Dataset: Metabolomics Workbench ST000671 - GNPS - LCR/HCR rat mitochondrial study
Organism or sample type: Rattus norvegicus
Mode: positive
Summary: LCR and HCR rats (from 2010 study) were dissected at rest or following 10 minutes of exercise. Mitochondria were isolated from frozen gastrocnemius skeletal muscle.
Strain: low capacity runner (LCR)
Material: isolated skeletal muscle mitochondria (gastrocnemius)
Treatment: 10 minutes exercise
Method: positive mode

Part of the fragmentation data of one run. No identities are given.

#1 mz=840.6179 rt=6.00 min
mz:184.0728 int:154; mz:653.5436 int:41; mz:653.5670 int:25; mz:654.5556 int:100; mz:655.5557 int:363; mz:781.4778 int:24; mz:782.5682 int:1000; mz:823.5423 int:68

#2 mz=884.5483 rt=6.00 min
mz:184.0729 int:53; mz:184.9661 int:17; mz:185.0741 int:58; mz:242.1453 int:15; mz:262.0511 int:162; mz:277.2145 int:53; mz:309.2678 int:50; mz:383.2488 int:48; mz:393.2565 int:42; mz:783.5853 int:146; mz:867.5555 int:28; mz:867.5830 int:70; mz:884.5508 int:1000

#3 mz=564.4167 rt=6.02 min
mz:564.4174 int:1000

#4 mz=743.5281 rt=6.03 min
mz:340.2861 int:27; mz:599.4969 int:27; mz:600.5081 int:176; mz:601.5123 int:185; mz:601.5273 int:87; mz:602.5126 int:953; mz:743.5320 int:1000

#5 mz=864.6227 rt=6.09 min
mz:184.0732 int:110; mz:806.5646 int:1000; mz:864.6250 int:194

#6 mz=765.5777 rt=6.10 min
mz:184.0729 int:62; mz:185.0769 int:21; mz:579.5329 int:70; mz:580.5376 int:655; mz:623.4987 int:88; mz:624.5054 int:1000

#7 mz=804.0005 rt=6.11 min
mz:184.0722 int:531; mz:219.1686 int:100; mz:621.4662 int:42; mz:782.5629 int:1000; mz:783.5480 int:343; mz:783.5790 int:441; mz:784.5552 int:161

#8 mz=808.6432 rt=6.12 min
mz:86.0975 int:21; mz:124.9994 int:57; mz:184.0727 int:1000; mz:185.0757 int:410; mz:186.0772 int:168; mz:805.9943 int:53

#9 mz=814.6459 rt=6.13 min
mz:184.0723 int:161; mz:629.5466 int:380; mz:673.5186 int:141; mz:806.5622 int:1000; mz:814.6339 int:96

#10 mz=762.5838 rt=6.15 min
mz:124.9999 int:8; mz:184.0736 int:132; mz:185.0758 int:55; mz:186.0771 int:54; mz:187.0804 int:11; mz:621.4924 int:15; mz:623.4974 int:6; mz:680.5054 int:5; mz:717.5928 int:6; mz:760.1710 int:6; mz:762.5794 int:1000

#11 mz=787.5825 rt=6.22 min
mz:184.0716 int:102; mz:185.0762 int:47; mz:186.0764 int:64; mz:187.0799 int:15; mz:646.4935 int:48; mz:744.4520 int:7; mz:744.4736 int:15; mz:758.5764 int:23; mz:782.5317 int:8; mz:782.5677 int:25; mz:787.5836 int:1000

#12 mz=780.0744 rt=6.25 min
mz:146.9815 int:41; mz:184.0730 int:619; mz:185.0754 int:92; mz:575.5028 int:98; mz:579.5238 int:43; mz:597.4837 int:391; mz:624.5081 int:97; mz:638.5152 int:74; mz:721.4791 int:625; mz:758.5704 int:818; mz:759.5769 int:1000; mz:760.5596 int:82; mz:760.5881 int:195

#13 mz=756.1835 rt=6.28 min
mz:184.0610 int:133; mz:184.0765 int:1000; mz:747.4900 int:269

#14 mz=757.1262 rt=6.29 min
mz:125.0023 int:40; mz:184.0728 int:1000; mz:357.2780 int:28; mz:502.3208 int:59

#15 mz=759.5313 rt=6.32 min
mz:125.0003 int:43; mz:184.0736 int:1000; mz:185.0765 int:200; mz:757.1483 int:30

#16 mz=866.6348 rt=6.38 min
mz:184.0722 int:118; mz:626.5302 int:36; mz:681.5761 int:62; mz:767.5475 int:32; mz:783.5757 int:38; mz:808.5884 int:1000; mz:866.6233 int:422

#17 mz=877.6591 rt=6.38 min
mz:184.0728 int:106; mz:649.5076 int:87; mz:778.5240 int:22; mz:790.5763 int:1000; mz:877.6632 int:145

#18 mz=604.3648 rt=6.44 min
mz:261.0924 int:93; mz:427.2502 int:1000; mz:569.3305 int:308

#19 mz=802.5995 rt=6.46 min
mz:184.0721 int:242; mz:197.0836 int:624; mz:219.1775 int:553; mz:220.1802 int:118; mz:575.5073 int:380; mz:661.5250 int:764; mz:767.5436 int:439; mz:785.5623 int:1000; mz:785.5986 int:111; mz:786.4692 int:111; mz:802.6008 int:762

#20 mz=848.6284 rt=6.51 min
mz:184.0740 int:212; mz:185.0787 int:57; mz:364.2611 int:107; mz:365.2698 int:30; mz:369.2011 int:32; mz:385.2754 int:190; mz:386.2795 int:88; mz:608.5039 int:28; mz:608.5262 int:59; mz:748.5313 int:200; mz:749.5328 int:1000; mz:786.4698 int:110; mz:788.4747 int:352; mz:790.5725 int:818

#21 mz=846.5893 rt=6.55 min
mz:184.0737 int:133; mz:367.1930 int:86; mz:743.4267 int:40; mz:786.4754 int:1000

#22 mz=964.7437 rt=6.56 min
mz:233.1949 int:28; mz:277.2086 int:23; mz:579.5401 int:44; mz:651.5200 int:70; mz:797.5690 int:26; mz:964.7443 int:1000

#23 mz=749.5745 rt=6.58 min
mz:266.2834 int:42; mz:267.2873 int:30; mz:279.2677 int:33; mz:280.2702 int:26; mz:364.2614 int:446; mz:365.2645 int:331; mz:385.2740 int:755; mz:386.2775 int:1000; mz:508.2825 int:41; mz:509.2852 int:76; mz:607.5103 int:37; mz:608.5117 int:395; mz:731.5200 int:64

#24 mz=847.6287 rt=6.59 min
mz:184.0761 int:53; mz:185.0757 int:17; mz:364.2625 int:47; mz:385.2723 int:53; mz:385.2842 int:19; mz:607.5254 int:19; mz:748.5286 int:274; mz:760.5766 int:164; mz:765.5928 int:13; mz:786.4901 int:24; mz:787.4767 int:250; mz:787.5059 int:32; mz:788.4744 int:17; mz:847.6176 int:1000

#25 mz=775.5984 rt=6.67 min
mz:292.2989 int:29; mz:293.3027 int:22; mz:306.2876 int:21; mz:385.2740 int:581; mz:386.2773 int:1000; mz:390.2770 int:415; mz:391.2814 int:418; mz:508.2850 int:56; mz:509.2847 int:61; mz:633.5229 int:61; mz:634.5260 int:462; mz:757.5430 int:66

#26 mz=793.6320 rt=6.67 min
mz:184.0730 int:391; mz:185.0763 int:51; mz:651.5326 int:82; mz:652.5369 int:1000

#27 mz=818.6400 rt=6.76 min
mz:184.0730 int:290; mz:677.5496 int:131; mz:760.5806 int:1000

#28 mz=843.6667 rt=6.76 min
mz:184.0722 int:279; mz:311.2919 int:22; mz:505.3496 int:28; mz:658.5820 int:23; mz:658.5978 int:24; mz:760.5806 int:1000; mz:785.5672 int:56; mz:785.5900 int:29; mz:834.6003 int:924; mz:835.6056 int:713; mz:836.6082 int:36; mz:836.6300 int:25

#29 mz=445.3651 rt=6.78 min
mz:111.1202 int:18; mz:121.1001 int:28; mz:133.0878 int:73; mz:165.0873 int:32; mz:278.2201 int:56; mz:289.2912 int:107; mz:307.2918 int:55; mz:315.1845 int:15; mz:316.1888 int:322; mz:428.2937 int:70; mz:428.3134 int:375; mz:428.3677 int:35; mz:428.4042 int:52; mz:445.3684 int:1000

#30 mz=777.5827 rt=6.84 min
mz:184.0733 int:44; mz:292.3032 int:44; mz:293.3048 int:53; mz:305.2798 int:32; mz:386.2908 int:29; mz:387.2910 int:1000; mz:388.2922 int:952; mz:390.2750 int:533; mz:391.2798 int:406; mz:510.2959 int:69; mz:511.3010 int:56; mz:636.5428 int:604; mz:759.5381 int:98; mz:775.0775 int:59

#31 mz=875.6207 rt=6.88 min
mz:225.1028 int:31; mz:446.3102 int:24; mz:651.5337 int:1000; mz:652.5463 int:22; mz:774.5389 int:112; mz:787.5961 int:53; mz:787.6254 int:38; mz:788.6088 int:193; mz:875.6309 int:159

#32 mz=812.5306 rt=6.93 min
mz:125.0005 int:32; mz:184.0734 int:1000; mz:185.0762 int:167; mz:186.0774 int:51; mz:810.0153 int:29

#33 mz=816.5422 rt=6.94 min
mz:184.0742 int:1000; mz:186.0768 int:144; mz:188.0867 int:62; mz:653.5461 int:115; mz:675.5316 int:274; mz:758.5615 int:404; mz:758.5897 int:269; mz:760.5714 int:156; mz:773.5112 int:209

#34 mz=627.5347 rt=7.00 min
mz:147.1179 int:5; mz:191.1024 int:5; mz:201.1667 int:5; mz:203.1806 int:7; mz:339.2850 int:18; mz:341.3073 int:121; mz:395.3208 int:7; mz:522.3855 int:8; mz:627.5345 int:1000

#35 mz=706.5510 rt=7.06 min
mz:184.0751 int:345; mz:269.2241 int:295; mz:287.2406 int:161; mz:361.2724 int:554; mz:363.2923 int:149; mz:385.2729 int:613; mz:565.5236 int:1000; mz:651.5249 int:346; mz:661.4088 int:209; mz:661.4435 int:166; mz:671.4888 int:246; mz:671.5051 int:352; mz:689.5040 int:650; mz:689.5353 int:249

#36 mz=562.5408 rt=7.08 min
mz:89.0594 int:90; mz:133.0846 int:69; mz:177.1176 int:32; mz:195.1231 int:172; mz:295.2554 int:20; mz:433.3227 int:273; mz:517.4515 int:109; mz:517.4641 int:362; mz:545.4478 int:111; mz:562.5439 int:1000

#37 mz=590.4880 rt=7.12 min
mz:57.0705 int:14; mz:590.4954 int:1000

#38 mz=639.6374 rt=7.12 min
mz:88.1145 int:327; mz:252.2642 int:26; mz:264.2664 int:226; mz:264.2871 int:18; mz:282.2707 int:28; mz:534.5061 int:118; mz:534.5283 int:503; mz:552.5402 int:176; mz:622.3119 int:55; mz:622.3823 int:83; mz:622.4107 int:62; mz:639.6433 int:1000

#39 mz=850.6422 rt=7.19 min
mz:184.0720 int:114; mz:651.5309 int:8; mz:665.5627 int:7; mz:762.5906 int:15; mz:762.6155 int:12; mz:763.5992 int:127; mz:763.6484 int:11; mz:790.4929 int:33; mz:791.5001 int:41; mz:792.5679 int:10; mz:792.6124 int:9; mz:814.4691 int:7; mz:814.5126 int:7; mz:850.6326 int:1000

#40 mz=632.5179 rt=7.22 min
mz:165.0920 int:21; mz:201.1582 int:138; mz:239.2317 int:50; mz:267.2115 int:40; mz:285.2244 int:82; mz:285.2437 int:55; mz:313.2729 int:661; mz:359.2545 int:138; mz:503.3400 int:55; mz:597.4799 int:773; mz:615.4365 int:161; mz:615.4982 int:543; mz:632.5162 int:1000

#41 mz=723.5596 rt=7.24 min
mz:579.5361 int:28; mz:580.5385 int:266; mz:581.5409 int:293; mz:582.5450 int:1000; mz:723.5654 int:696

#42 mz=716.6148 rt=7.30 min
mz:100.1127 int:444; mz:163.1506 int:111; mz:321.2077 int:104; mz:325.2627 int:208; mz:339.2871 int:1000; mz:339.3007 int:213; mz:378.2769 int:618; mz:404.2828 int:116; mz:413.7911 int:235; mz:506.3591 int:293; mz:575.4799 int:277; mz:575.5357 int:208; mz:575.5504 int:104; mz:716.6129 int:685

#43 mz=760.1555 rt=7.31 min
mz:184.0735 int:1000; mz:185.0775 int:32; mz:496.3454 int:38; mz:618.5594 int:63

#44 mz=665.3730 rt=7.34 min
mz:159.0788 int:89; mz:215.1402 int:76; mz:241.0635 int:70; mz:264.2672 int:180; mz:279.1160 int:81; mz:511.2142 int:95; mz:548.5424 int:776; mz:566.5340 int:132; mz:566.5515 int:206; mz:567.2616 int:1000; mz:605.3133 int:117; mz:623.3276 int:731; mz:648.4506 int:120; mz:665.3665 int:498

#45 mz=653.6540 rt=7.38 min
mz:88.1134 int:380; mz:252.2835 int:36; mz:264.2687 int:341; mz:282.2810 int:25; mz:530.5324 int:63; mz:548.5385 int:527; mz:548.5688 int:57; mz:566.5562 int:229; mz:653.6566 int:1000

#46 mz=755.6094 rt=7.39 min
mz:126.0242 int:321; mz:364.2815 int:78; mz:382.1716 int:560; mz:392.3300 int:81; mz:614.5479 int:608; mz:738.5857 int:1000

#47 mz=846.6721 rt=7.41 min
mz:184.0724 int:136; mz:661.6146 int:196; mz:705.5890 int:25; mz:788.6136 int:1000; mz:790.5615 int:23

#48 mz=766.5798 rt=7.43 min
mz:100.1138 int:11; mz:184.0735 int:24; mz:203.1779 int:13; mz:361.2750 int:116; mz:389.3070 int:15; mz:406.3093 int:63; mz:484.2800 int:16; mz:581.5391 int:22; mz:625.5342 int:89; mz:651.5345 int:101; mz:748.5588 int:19; mz:749.4673 int:11; mz:749.5093 int:24; mz:766.5723 int:1000

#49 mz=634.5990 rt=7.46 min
mz:119.0875 int:61; mz:133.0851 int:33; mz:203.1785 int:38; mz:239.1469 int:126; mz:239.2363 int:34; mz:269.2281 int:168; mz:287.2355 int:214; mz:312.2773 int:47; mz:313.2747 int:1000; mz:337.2804 int:65; mz:361.2714 int:276; mz:599.5039 int:298; mz:617.5161 int:449; mz:634.5977 int:515

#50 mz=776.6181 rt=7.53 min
mz:133.1014 int:15; mz:184.0732 int:170; mz:307.3038 int:15; mz:313.2753 int:14; mz:354.2829 int:19; mz:385.2731 int:473; mz:387.2975 int:12; mz:392.2914 int:208; mz:508.2908 int:31; mz:579.5288 int:55; mz:635.5414 int:153; mz:716.4289 int:26; mz:716.4601 int:95; mz:776.6132 int:1000

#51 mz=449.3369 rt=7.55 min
mz:59.0624 int:125; mz:350.3476 int:204; mz:449.3356 int:1000

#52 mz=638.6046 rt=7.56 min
mz:283.2615 int:100; mz:283.2862 int:7; mz:311.2934 int:112; mz:338.2729 int:24; mz:340.2960 int:41; mz:509.1772 int:30; mz:509.1963 int:15; mz:546.4880 int:5; mz:603.5139 int:70; mz:621.3026 int:78; mz:621.3197 int:11; mz:621.5319 int:33; mz:638.6030 int:1000

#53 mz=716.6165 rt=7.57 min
mz:100.1154 int:364; mz:184.0730 int:94; mz:343.1921 int:51; mz:402.3034 int:83; mz:575.4991 int:199; mz:609.2521 int:170; mz:656.4586 int:106; mz:716.6180 int:1000

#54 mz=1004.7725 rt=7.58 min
mz:429.3711 int:1000; mz:987.7624 int:33; mz:1004.7698 int:466

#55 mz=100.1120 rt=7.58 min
mz:55.0576 int:923; mz:83.0877 int:1000; mz:100.1141 int:944

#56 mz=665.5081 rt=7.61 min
mz:384.1462 int:21; mz:385.1519 int:29; mz:440.2029 int:37; mz:441.2162 int:38; mz:495.2659 int:42; mz:496.2681 int:94; mz:497.2725 int:114; mz:552.3253 int:57; mz:553.3354 int:134; mz:608.3873 int:39; mz:609.3983 int:194; mz:648.4500 int:33; mz:663.3627 int:22; mz:665.5038 int:1000

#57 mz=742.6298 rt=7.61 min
mz:100.1120 int:218; mz:184.0719 int:110; mz:321.3183 int:50; mz:337.2715 int:219; mz:406.3032 int:93; mz:406.3222 int:56; mz:504.2896 int:83; mz:601.5328 int:204; mz:601.5613 int:68; mz:627.5314 int:116; mz:682.4835 int:48; mz:683.5145 int:72; mz:699.4625 int:73; mz:742.6257 int:1000

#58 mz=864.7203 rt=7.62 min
mz:184.0704 int:1000; mz:201.1615 int:173; mz:365.2309 int:117; mz:381.2525 int:119; mz:579.5262 int:147; mz:627.5173 int:153; mz:627.5476 int:459; mz:629.5236 int:102; mz:662.5032 int:262; mz:806.5452 int:260; mz:806.5763 int:549; mz:806.5969 int:116; mz:807.5912 int:231; mz:864.7323 int:150

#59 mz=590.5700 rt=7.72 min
mz:121.0601 int:14; mz:133.0821 int:37; mz:195.1213 int:258; mz:200.2351 int:40; mz:233.1849 int:29; mz:323.2883 int:34; mz:328.3181 int:34; mz:379.2468 int:25; mz:446.3736 int:13; mz:461.2398 int:27; mz:461.3656 int:41; mz:555.3392 int:15; mz:573.3736 int:38; mz:590.5673 int:1000

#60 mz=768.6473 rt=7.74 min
mz:330.2799 int:28; mz:341.3017 int:73; mz:363.2958 int:35; mz:563.5494 int:36; mz:575.5140 int:29; mz:579.5393 int:73; mz:627.5349 int:1000; mz:653.5223 int:27; mz:653.5502 int:23; mz:709.5139 int:320; mz:768.6501 int:75

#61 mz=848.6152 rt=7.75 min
mz:491.3647 int:111; mz:603.5359 int:184; mz:651.5295 int:1000; mz:789.4942 int:526; mz:792.5612 int:597

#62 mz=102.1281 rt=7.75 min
mz:57.0726 int:10; mz:58.0682 int:15; mz:60.0476 int:296; mz:60.0835 int:160; mz:102.1298 int:1000

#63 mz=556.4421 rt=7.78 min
mz:371.2289 int:529; mz:539.4069 int:41; mz:556.4422 int:1000

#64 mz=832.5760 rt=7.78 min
mz:184.0756 int:85; mz:355.0695 int:24; mz:649.4971 int:64; mz:649.5194 int:80; mz:773.4859 int:17; mz:773.5051 int:70; mz:773.5245 int:52; mz:776.5854 int:52; mz:832.5804 int:1000

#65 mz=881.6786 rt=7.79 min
mz:59.0625 int:57; mz:490.4023 int:55; mz:796.5494 int:47; mz:835.6719 int:24; mz:881.6847 int:1000

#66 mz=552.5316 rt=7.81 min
mz:264.2703 int:798; mz:282.2707 int:573; mz:534.4982 int:61; mz:534.5260 int:243; mz:552.5260 int:1000

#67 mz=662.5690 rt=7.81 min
mz:271.2460 int:43; mz:313.2764 int:116; mz:335.2547 int:16; mz:337.2761 int:16; mz:339.2917 int:288; mz:363.2965 int:354; mz:365.3137 int:84; mz:627.5325 int:478; mz:627.5696 int:44; mz:645.5388 int:631; mz:662.5665 int:1000

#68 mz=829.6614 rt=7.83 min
mz:59.0633 int:42; mz:184.0707 int:7; mz:197.0781 int:34; mz:219.1771 int:17; mz:645.4950 int:12; mz:646.4763 int:17; mz:769.5425 int:11; mz:770.4872 int:49; mz:773.5336 int:11; mz:786.5402 int:11; mz:794.5933 int:8; mz:794.6143 int:13; mz:794.6766 int:8; mz:829.6622 int:1000

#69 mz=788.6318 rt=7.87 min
mz:184.0725 int:158; mz:185.0777 int:12; mz:489.3557 int:9; mz:491.3730 int:108; mz:599.5062 int:56; mz:771.5994 int:17; mz:771.6332 int:13; mz:788.6231 int:1000

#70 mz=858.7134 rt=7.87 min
mz:59.0658 int:89; mz:88.1126 int:246; mz:207.9943 int:251; mz:603.5105 int:286; mz:603.5417 int:1000; mz:635.4295 int:587; mz:651.5235 int:445; mz:673.5137 int:453; mz:675.5573 int:605; mz:744.5502 int:555; mz:771.4949 int:646; mz:798.4372 int:164; mz:799.5064 int:493; mz:799.5284 int:986

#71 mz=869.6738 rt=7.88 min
mz:59.0625 int:25; mz:184.0847 int:17; mz:301.0772 int:22; mz:601.5150 int:39; mz:725.5209 int:26; mz:784.5554 int:9; mz:784.5883 int:99; mz:809.5669 int:9; mz:811.5841 int:9; mz:869.6670 int:1000

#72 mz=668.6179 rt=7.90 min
mz:100.1129 int:125; mz:266.2798 int:72; mz:385.2750 int:1000; mz:608.4610 int:48; mz:668.6160 int:575

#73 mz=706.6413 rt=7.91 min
mz:88.1138 int:615; mz:184.0646 int:222; mz:184.0742 int:1000

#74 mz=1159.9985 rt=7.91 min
mz:591.4850 int:1000

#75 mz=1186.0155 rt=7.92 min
mz:591.4964 int:338; mz:617.5103 int:1000; mz:1186.0188 int:453

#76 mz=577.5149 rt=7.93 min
mz:121.0640 int:9; mz:133.0834 int:14; mz:135.1167 int:9; mz:233.1884 int:9; mz:239.2345 int:11; mz:247.2286 int:12; mz:264.2754 int:16; mz:265.2536 int:16; mz:278.2159 int:29; mz:447.2499 int:9; mz:448.2654 int:25; mz:560.3808 int:127; mz:575.6605 int:14; mz:577.5176 int:1000

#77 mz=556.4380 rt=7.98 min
mz:133.0812 int:80; mz:371.2110 int:400; mz:371.2311 int:1000; mz:371.2545 int:400

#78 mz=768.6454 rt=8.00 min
mz:100.1141 int:55; mz:339.2946 int:31; mz:341.3050 int:84; mz:579.5333 int:20; mz:579.5449 int:55; mz:627.4854 int:63; mz:627.5347 int:1000; mz:653.5262 int:91; mz:653.5529 int:21; mz:653.5665 int:94; mz:708.4967 int:22; mz:709.4974 int:147

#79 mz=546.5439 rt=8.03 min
mz:151.0915 int:220; mz:165.0881 int:102; mz:383.2848 int:156; mz:546.5472 int:1000

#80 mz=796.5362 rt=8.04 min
mz:133.0857 int:12; mz:177.1125 int:7; mz:184.0736 int:10; mz:233.1918 int:23; mz:277.2047 int:8; mz:277.2212 int:8; mz:279.1680 int:8; mz:321.2512 int:9; mz:779.5052 int:104; mz:779.5430 int:14; mz:796.5404 int:1000

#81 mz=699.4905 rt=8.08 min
mz:579.4911 int:21; mz:579.5240 int:127; mz:579.5523 int:21; mz:601.5080 int:248; mz:699.4878 int:1000

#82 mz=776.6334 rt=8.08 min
mz:184.0751 int:74; mz:294.3143 int:77; mz:385.2734 int:1000; mz:392.2918 int:563; mz:477.3585 int:86; mz:479.3771 int:160; mz:579.5321 int:624; mz:591.3499 int:91; mz:601.5263 int:79; mz:635.5342 int:390; mz:694.5616 int:170; mz:716.4691 int:387; mz:720.5170 int:67; mz:720.5431 int:269

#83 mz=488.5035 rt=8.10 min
mz:57.0716 int:37; mz:89.0627 int:34; mz:121.0644 int:103; mz:133.0852 int:105; mz:147.0798 int:38; mz:165.0885 int:140; mz:177.1134 int:40; mz:209.1136 int:46; mz:233.1914 int:106; mz:271.1516 int:58; mz:277.2238 int:98; mz:321.2383 int:44; mz:359.2051 int:369; mz:471.3309 int:1000

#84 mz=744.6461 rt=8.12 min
mz:100.1137 int:69; mz:184.0720 int:21; mz:430.3375 int:96; mz:603.5366 int:1000

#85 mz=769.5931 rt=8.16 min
mz:341.3021 int:33; mz:342.3196 int:38; mz:489.3599 int:14; mz:580.5414 int:30; mz:627.5348 int:53; mz:628.5336 int:244; mz:654.5374 int:11; mz:654.5536 int:16; mz:654.5825 int:5; mz:752.5068 int:6; mz:769.5888 int:1000

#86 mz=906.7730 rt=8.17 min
mz:491.3837 int:316; mz:547.4069 int:1000; mz:559.4213 int:674; mz:579.5403 int:172; mz:641.6061 int:181; mz:651.5427 int:364; mz:768.4120 int:823; mz:806.5730 int:303; mz:824.6758 int:921; mz:850.6592 int:312; mz:871.7131 int:631; mz:895.9417 int:213; mz:898.0510 int:890; mz:906.7755 int:536

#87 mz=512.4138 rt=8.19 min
mz:133.0830 int:247; mz:133.0880 int:36; mz:327.2032 int:485; mz:512.4105 int:1000

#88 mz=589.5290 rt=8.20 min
mz:59.0609 int:142; mz:59.0648 int:1000

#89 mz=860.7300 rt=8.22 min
mz:88.1138 int:186; mz:100.1138 int:46; mz:184.0684 int:10; mz:387.2877 int:75; mz:417.1530 int:141; mz:800.4210 int:97; mz:800.4515 int:22; mz:830.5627 int:22; mz:852.0035 int:134; mz:860.7352 int:1000

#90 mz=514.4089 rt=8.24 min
mz:88.1130 int:107; mz:101.1087 int:63; mz:514.4069 int:1000

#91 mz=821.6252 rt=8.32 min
mz:184.0722 int:36; mz:431.2321 int:24; mz:601.5161 int:14; mz:638.6260 int:162; mz:762.6149 int:48; mz:762.6364 int:81; mz:821.6217 int:1000
